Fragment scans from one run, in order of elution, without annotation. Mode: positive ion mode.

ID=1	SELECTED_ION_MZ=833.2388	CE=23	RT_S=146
816.2120[999], 355.0699[310], 599.1169[292], 356.0698[226], 299.0618[105], 430.0910[104],
239.0952[81], 221.0837[76], 600.1180[71], 193.0490[70]
//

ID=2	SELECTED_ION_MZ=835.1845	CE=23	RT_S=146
835.1843[999], 599.1161[19], 355.0696[8], 258.8350[7], 330.1798[5]
//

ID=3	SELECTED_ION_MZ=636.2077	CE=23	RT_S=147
156.8879[999], 296.0088[908], 223.0986[900], 571.3549[838], 102.9845[809], 412.7409[777]
//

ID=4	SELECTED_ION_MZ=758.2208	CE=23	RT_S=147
299.0614[999], 430.0883[694], 300.0619[663], 504.1077[649], 429.0893[435], 359.0289[413],
416.0375[385], 503.1071[353], 355.0701[320], 415.0362[317]
//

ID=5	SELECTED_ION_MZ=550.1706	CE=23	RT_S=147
533.1426[999], 224.9429[246], 388.8750[224], 327.8262[218], 87.8942[212], 180.9083[205],
224.0466[201], 193.9659[192], 296.6935[179]
//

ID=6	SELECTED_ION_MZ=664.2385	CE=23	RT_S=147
577.1357[999], 621.1619[916], 193.0499[769], 562.2861[456], 643.0755[423], 213.9559[393],
246.7888[384], 222.8333[349]
//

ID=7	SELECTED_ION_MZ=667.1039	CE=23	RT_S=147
599.1158[999], 90.9767[213], 599.1719[95], 579.1438[54], 450.9180[52], 578.1344[50]
//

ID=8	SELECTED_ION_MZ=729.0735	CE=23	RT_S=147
599.1157[999]
//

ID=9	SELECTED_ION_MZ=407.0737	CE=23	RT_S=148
407.0734[999], 332.9582[8]
//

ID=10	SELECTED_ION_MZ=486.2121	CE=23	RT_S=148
277.4221[999], 55.1702[986], 85.9034[985], 218.7449[975]
//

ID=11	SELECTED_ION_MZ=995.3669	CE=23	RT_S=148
599.1145[999], 350.8934[401], 600.1184[334], 193.0502[210], 961.2243[166], 385.0917[164],
202.0890[157], 419.2430[130], 577.1337[121], 769.1725[109]
//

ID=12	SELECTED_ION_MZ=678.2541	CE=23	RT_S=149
102.1277[999], 567.4296[795], 447.7165[770], 143.8338[769], 350.0250[743], 138.8746[652]
//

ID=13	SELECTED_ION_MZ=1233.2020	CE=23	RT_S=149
599.1155[999], 600.1202[203], 1198.2882[78], 601.1217[70], 657.0742[63], 237.0761[63],
429.1184[62], 621.1616[55], 430.1225[52], 622.1619[49]
//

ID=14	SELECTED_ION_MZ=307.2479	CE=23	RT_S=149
293.0000[999], 84.9100[367], 180.0600[319], 264.1675[315], 93.0815[308], 68.0092[302]
//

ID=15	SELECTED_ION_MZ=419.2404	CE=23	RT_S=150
419.2402[999]
//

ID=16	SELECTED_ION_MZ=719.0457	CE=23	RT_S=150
599.1155[999]
//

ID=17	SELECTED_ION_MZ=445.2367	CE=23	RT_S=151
445.2369[999], 202.0657[7], 359.0280[7]
//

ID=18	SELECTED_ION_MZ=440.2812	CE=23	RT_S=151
311.1297[999], 440.2815[149]
//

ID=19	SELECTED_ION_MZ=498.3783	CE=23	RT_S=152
161.0926[999], 109.8533[997], 52.9535[954], 108.0907[942], 74.8808[892], 384.2157[879]
//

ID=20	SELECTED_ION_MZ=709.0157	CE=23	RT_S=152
599.1157[999], 709.0156[294], 651.0575[138], 202.0658[41]
//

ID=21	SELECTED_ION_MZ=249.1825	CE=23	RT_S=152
249.1826[999], 212.0293[11]
//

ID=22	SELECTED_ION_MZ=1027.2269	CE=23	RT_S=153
599.1145[999], 600.1210[476], 451.1007[246], 1027.2228[164], 788.6512[93], 510.4784[92],
1020.6650[90], 673.5987[89], 310.0182[88], 243.8110[87]
//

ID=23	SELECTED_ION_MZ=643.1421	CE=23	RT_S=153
643.1412[999]
//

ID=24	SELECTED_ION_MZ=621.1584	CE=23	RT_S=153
621.1588[999], 577.1332[136], 193.0494[80], 237.0755[22], 149.0231[22]
//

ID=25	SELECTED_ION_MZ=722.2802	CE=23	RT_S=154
600.1178[999], 602.1250[222], 599.1163[215], 601.1222[144], 347.8629[144], 489.4852[117],
173.8880[116], 102.1281[110], 112.9903[105]
//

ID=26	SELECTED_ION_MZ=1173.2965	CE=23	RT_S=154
599.1151[999], 600.1179[331], 884.0016[56], 284.1831[47], 141.8234[45]
//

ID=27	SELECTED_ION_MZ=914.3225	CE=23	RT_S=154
102.1276[999], 599.1165[191], 600.1180[99], 278.8926[62], 146.0246[44], 438.9506[44],
756.8318[43], 853.5900[42], 341.0997[41], 369.2958[41]
//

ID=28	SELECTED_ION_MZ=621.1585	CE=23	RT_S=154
579.1399[999], 193.0498[324], 194.0529[217], 578.1353[124], 195.0545[121], 237.0757[101],
149.0232[81], 236.9993[57], 157.9261[57], 70.9161[53]
//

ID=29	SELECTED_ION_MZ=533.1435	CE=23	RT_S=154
533.1447[999], 175.0754[431], 149.0233[224], 193.0494[59], 515.2421[38], 332.1606[34],
343.0378[28], 448.6879[27], 83.0958[24]
//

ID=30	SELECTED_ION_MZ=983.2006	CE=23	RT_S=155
599.1153[999], 407.0736[276], 600.1187[119], 202.0889[60]
//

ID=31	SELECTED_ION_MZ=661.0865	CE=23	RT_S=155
661.0861[999], 633.0942[13], 82.9449[5]
//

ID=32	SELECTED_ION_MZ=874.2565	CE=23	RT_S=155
857.2283[999], 193.0495[79], 599.1158[59], 813.2029[58]
//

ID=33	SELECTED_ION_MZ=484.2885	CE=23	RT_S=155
337.1264[999], 355.1374[621], 329.7507[106], 388.0082[102], 325.3084[92], 197.8421[84]
//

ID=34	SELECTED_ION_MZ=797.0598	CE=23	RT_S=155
599.1158[999], 220.9344[363], 90.9767[167], 600.1221[166], 202.0889[122], 528.4371[74],
780.1760[73], 349.8715[69], 412.6661[58], 364.3745[58]
//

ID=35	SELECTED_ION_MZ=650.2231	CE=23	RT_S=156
202.0891[999], 273.9308[659], 135.0867[647], 108.8577[616], 108.8525[597], 625.7728[586],
89.9977[584], 528.6613[582], 96.0475[565]
//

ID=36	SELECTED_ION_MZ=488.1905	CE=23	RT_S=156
202.0891[999], 197.8723[616], 259.9257[591]
//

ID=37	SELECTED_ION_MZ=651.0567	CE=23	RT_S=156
651.0573[999], 457.7022[12], 182.1604[12], 419.1867[11], 321.0766[11], 402.3970[11],
247.2720[10], 478.7023[10], 474.7837[10], 75.0549[10]
//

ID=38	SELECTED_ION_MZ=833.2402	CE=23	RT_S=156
816.2115[999], 355.0694[152], 599.1161[132], 815.2087[129], 356.0712[98], 193.0495[89],
816.3032[58], 299.0619[57], 194.0529[44], 239.0956[41]
//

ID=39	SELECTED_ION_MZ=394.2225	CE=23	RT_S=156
225.1113[999], 211.7603[762], 366.2776[694], 331.7538[611], 358.8217[593]
//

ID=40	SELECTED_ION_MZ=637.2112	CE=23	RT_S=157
621.1596[999], 202.0892[195], 121.9489[103], 162.1829[94], 425.1671[93]
//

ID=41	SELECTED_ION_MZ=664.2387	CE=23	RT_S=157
193.0498[999], 577.1301[665], 202.0891[652], 141.9742[418], 409.6716[384], 157.9282[379],
81.9714[378], 646.7937[377], 418.4429[373], 83.9200[370]
//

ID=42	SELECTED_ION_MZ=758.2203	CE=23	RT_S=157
299.0614[999], 429.0882[698], 503.1071[660], 415.0356[499], 359.0276[458], 355.0693[438],
281.0515[358], 239.0952[233], 221.0848[175], 149.0450[136]
//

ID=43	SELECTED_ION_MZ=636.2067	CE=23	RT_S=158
81.9160[999], 232.2236[961], 443.3711[891], 619.1807[880], 511.5293[876], 619.6343[849],
334.3888[798]
//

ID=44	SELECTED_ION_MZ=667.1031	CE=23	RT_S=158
599.1154[999], 90.9767[192], 184.0739[69], 78.0901[52], 223.1668[51]
//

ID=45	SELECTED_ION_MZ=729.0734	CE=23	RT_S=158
599.1159[999]
//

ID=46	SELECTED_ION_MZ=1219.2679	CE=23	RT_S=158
599.1150[999], 643.1412[958], 600.1179[209], 601.1203[55], 778.0008[45], 287.3195[44],
262.1491[43]
//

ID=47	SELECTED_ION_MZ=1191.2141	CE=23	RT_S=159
599.1158[999], 600.1188[312], 202.0657[79], 601.1227[48], 273.0084[42]
//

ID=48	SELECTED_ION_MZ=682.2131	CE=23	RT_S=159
665.1854[999], 252.9372[130], 74.9782[115], 112.9202[114]
//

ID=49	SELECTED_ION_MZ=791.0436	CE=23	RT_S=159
232.9283[999], 214.9178[837], 791.0472[682], 661.0846[379], 599.1144[198], 250.9388[147],
202.0656[106], 738.8255[78], 166.9184[76], 114.8879[74]
//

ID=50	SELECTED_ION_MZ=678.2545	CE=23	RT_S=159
102.1277[999], 549.3519[579], 505.9586[542], 265.1840[533], 318.7556[473], 145.9935[445]
//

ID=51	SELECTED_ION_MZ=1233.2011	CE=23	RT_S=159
599.1152[999], 600.1199[246], 657.0756[83], 193.0499[62], 622.1601[61], 237.0753[60],
599.0538[54], 429.1170[51], 601.1202[47], 577.1327[45]
//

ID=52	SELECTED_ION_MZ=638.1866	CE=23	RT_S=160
621.1594[999], 577.1364[56]
//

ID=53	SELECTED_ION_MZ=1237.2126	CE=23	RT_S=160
661.0860[999], 599.1154[761], 600.1202[205], 601.1213[76]
//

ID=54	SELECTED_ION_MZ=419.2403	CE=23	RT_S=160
419.2403[999], 203.0857[13]
//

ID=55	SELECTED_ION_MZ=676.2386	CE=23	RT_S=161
175.1328[999], 117.0909[993], 202.0658[808], 83.0602[773], 130.8723[754], 320.8267[667],
173.9686[604], 497.6717[575], 256.2292[563], 352.2187[559]
//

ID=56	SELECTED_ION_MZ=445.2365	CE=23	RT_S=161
445.2367[999], 359.0276[28], 215.0931[13], 61.0101[12], 73.8962[12], 181.8246[11],
190.1296[11], 165.1672[11], 66.9815[10]
//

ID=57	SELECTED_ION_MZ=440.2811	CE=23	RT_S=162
311.1296[999], 440.2805[133]
//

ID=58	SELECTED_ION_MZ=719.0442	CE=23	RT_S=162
599.1157[999], 719.0434[55]
//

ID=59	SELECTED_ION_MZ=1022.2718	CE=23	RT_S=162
1005.2440[999], 599.1156[174], 193.0493[108], 385.0918[97], 429.1181[69], 600.1203[68],
1006.2446[43]
//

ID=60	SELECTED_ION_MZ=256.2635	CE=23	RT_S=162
256.2634[999], 256.0444[6]
//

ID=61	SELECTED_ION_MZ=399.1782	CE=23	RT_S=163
399.1779[999], 65.0625[30], 85.0624[25]
//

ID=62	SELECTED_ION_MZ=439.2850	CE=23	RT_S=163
310.1332[999], 311.1301[340], 439.2830[123], 202.0890[109], 424.9502[103], 64.9810[55],
138.1340[51], 163.9088[46]
//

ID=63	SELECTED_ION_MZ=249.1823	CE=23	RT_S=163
249.1828[999], 203.0850[64], 193.1227[14], 130.9360[13], 135.1337[13], 158.8091[12],
73.0234[12], 90.9952[11], 60.0437[11]
//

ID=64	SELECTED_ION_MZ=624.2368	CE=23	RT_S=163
202.0658[999], 202.0891[900], 339.3773[718], 549.2367[667], 210.8442[645], 299.0682[643],
195.0536[577], 148.0297[561], 383.9171[544], 243.2888[518]
//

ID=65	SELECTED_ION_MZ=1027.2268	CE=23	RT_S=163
1027.2264[999], 599.1156[401], 600.1190[118], 451.0993[57], 601.1257[41], 164.1072[36],
208.1771[32], 354.2505[32], 159.1890[32], 554.7747[29]
//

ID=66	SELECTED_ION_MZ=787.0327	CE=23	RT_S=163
770.1793[999], 769.1757[706], 193.0495[375], 599.1158[127], 385.0916[58], 194.0527[52]
//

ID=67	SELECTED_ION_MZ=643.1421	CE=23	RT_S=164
643.1415[999]
//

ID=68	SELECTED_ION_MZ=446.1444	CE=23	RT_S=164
202.0892[999], 54.0260[559], 355.8428[512], 54.0469[478], 112.0380[458]
//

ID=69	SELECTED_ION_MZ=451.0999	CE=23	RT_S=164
451.0994[999], 203.0853[94], 88.8926[19], 87.9241[18], 260.7467[17]
//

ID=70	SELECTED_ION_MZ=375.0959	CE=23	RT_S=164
291.0020[999], 276.9863[343], 345.9422[84], 109.9908[82], 197.7769[80], 98.0028[78],
75.0082[76], 315.8540[74], 73.1082[74], 79.1038[71]
//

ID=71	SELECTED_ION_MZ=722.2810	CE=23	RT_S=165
600.1201[999], 599.1158[289], 207.0657[222], 202.0891[207], 601.1149[150], 439.9466[137],
394.4058[135], 129.8878[118], 82.1168[115], 278.0271[115]
//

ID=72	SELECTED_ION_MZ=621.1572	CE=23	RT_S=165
621.1596[999], 577.1337[136], 193.0496[73], 149.0234[21], 237.0760[17]
//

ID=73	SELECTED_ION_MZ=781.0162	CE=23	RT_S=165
781.0155[999], 661.0843[152], 222.8996[126], 204.8891[97], 599.1169[95], 633.0851[79],
293.7491[70], 255.0432[69], 400.9105[61], 410.6835[57]
//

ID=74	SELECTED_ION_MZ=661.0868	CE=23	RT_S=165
661.0859[999], 633.0916[16], 82.9449[8], 193.0490[5]
//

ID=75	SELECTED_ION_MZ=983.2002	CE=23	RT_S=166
599.1156[999], 600.1189[246], 407.0742[192], 202.0889[114], 812.4806[62], 218.0086[59],
815.4370[58]
//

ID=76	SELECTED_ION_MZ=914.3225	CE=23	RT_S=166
102.1277[999], 599.1172[174], 600.1188[54], 337.7755[42]
//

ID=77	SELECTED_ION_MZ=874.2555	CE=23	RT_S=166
857.2286[999], 599.1139[143], 193.0500[105], 281.1017[65], 769.1765[52], 813.1999[48],
600.1187[45], 858.2341[44]
//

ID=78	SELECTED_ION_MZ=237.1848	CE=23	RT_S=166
237.1852[999], 209.1175[57], 137.0965[55], 219.1748[44], 167.1069[43], 153.0911[42],
135.1169[40], 121.1012[32], 54.0419[32], 109.1011[31]
//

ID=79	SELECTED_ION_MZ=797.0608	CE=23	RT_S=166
599.1153[999], 220.9342[506], 202.0890[152], 600.1207[121], 391.4086[97], 90.9766[93],
289.1220[83], 716.5038[82], 109.0182[80], 83.9795[75]
//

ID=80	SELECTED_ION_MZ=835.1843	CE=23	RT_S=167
835.1841[999], 599.1139[6]
//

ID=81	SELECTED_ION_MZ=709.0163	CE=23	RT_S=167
599.1153[999], 709.0161[348], 651.0598[150], 247.9558[58], 229.9190[48], 443.4010[47],
237.8530[47], 188.2114[47], 127.0240[47]
//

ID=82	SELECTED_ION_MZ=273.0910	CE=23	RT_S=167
273.0910[999], 202.0657[8]
//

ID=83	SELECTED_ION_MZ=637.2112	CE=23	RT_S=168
620.1860[999], 621.1586[597], 126.9894[140], 210.0704[137], 442.6584[136], 570.2441[128],
136.8812[126], 465.7066[119], 423.4612[118], 299.7510[116]
//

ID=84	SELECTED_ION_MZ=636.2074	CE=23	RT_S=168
619.1811[999], 202.0892[115], 202.0658[95], 184.0739[66], 411.2397[60], 299.8614[59],
247.7390[59], 258.9099[55]
//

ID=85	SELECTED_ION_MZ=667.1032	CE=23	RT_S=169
599.1154[999], 90.9766[220], 600.1241[55], 648.5876[50]
//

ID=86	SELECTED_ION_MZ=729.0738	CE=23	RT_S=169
599.1155[999]
//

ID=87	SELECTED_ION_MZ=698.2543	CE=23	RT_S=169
295.1039[999], 369.1212[995], 492.3068[516], 221.0859[492], 308.9404[415], 156.9323[411],
258.2804[409], 225.0442[401], 363.3951[381], 127.0918[366]
//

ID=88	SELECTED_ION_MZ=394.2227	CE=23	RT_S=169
234.1008[999], 252.0891[982], 132.8966[890], 163.0820[883]
//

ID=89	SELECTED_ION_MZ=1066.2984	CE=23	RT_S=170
1049.2705[999], 599.1163[397], 600.1184[110], 1050.2750[88], 193.0499[81], 429.1178[76],
1005.2455[57], 202.0889[52]
//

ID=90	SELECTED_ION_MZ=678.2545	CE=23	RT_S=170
399.1433[999], 465.6945[837], 205.7203[829], 128.3363[779]
//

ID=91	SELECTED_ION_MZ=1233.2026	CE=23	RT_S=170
599.1156[999], 600.1193[269], 657.0750[88], 237.0762[75], 601.1217[57], 980.5629[44],
348.9272[44], 264.8188[43], 576.8083[42], 385.0910[42]
//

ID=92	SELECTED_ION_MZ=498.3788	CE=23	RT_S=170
322.4289[999], 204.9867[969], 94.5125[908], 86.2752[903], 61.2578[895], 54.9569[871],
72.3679[866], 108.3686[813], 62.0390[786], 112.1705[771]
//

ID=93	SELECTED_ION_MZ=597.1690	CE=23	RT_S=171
580.1422[999], 202.0658[89], 91.0612[55], 165.9678[54]
//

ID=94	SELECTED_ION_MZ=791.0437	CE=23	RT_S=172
232.9281[999], 214.9172[638], 117.0910[463]
//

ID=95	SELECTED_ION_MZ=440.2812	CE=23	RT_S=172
311.1296[999], 440.2811[115]
//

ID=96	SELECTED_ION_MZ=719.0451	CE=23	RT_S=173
599.1155[999], 142.9386[85]
//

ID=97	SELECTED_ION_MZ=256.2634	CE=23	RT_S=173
256.2633[999], 57.0611[5]
//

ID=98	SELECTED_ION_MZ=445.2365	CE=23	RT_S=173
445.2370[999], 359.0280[53], 429.0884[44], 312.1294[32], 292.8589[30], 72.9636[30],
61.9950[28]
//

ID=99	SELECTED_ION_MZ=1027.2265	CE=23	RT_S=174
1027.2263[999], 599.1155[90], 600.1198[33], 156.9658[10], 228.9371[9], 236.0057[9],
481.5651[8]
//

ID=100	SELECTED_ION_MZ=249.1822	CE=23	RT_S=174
249.1831[999], 193.1227[24], 75.9505[22], 59.8912[19], 90.0952[18], 95.0351[18]
//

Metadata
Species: Homo sapiens
Instrument: Thermo Orbitrap Exploris 240
Strain: HFF-hTERT fibroblasts
Treatment: mock infection
Material: cultured fibroblast cells
Time: 24 hours post infection
Sample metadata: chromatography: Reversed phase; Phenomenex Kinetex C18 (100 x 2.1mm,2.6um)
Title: Measuring PC synthesis via Land Cycle in HCMV infected fibroblasts using labeled LPC(17:0).
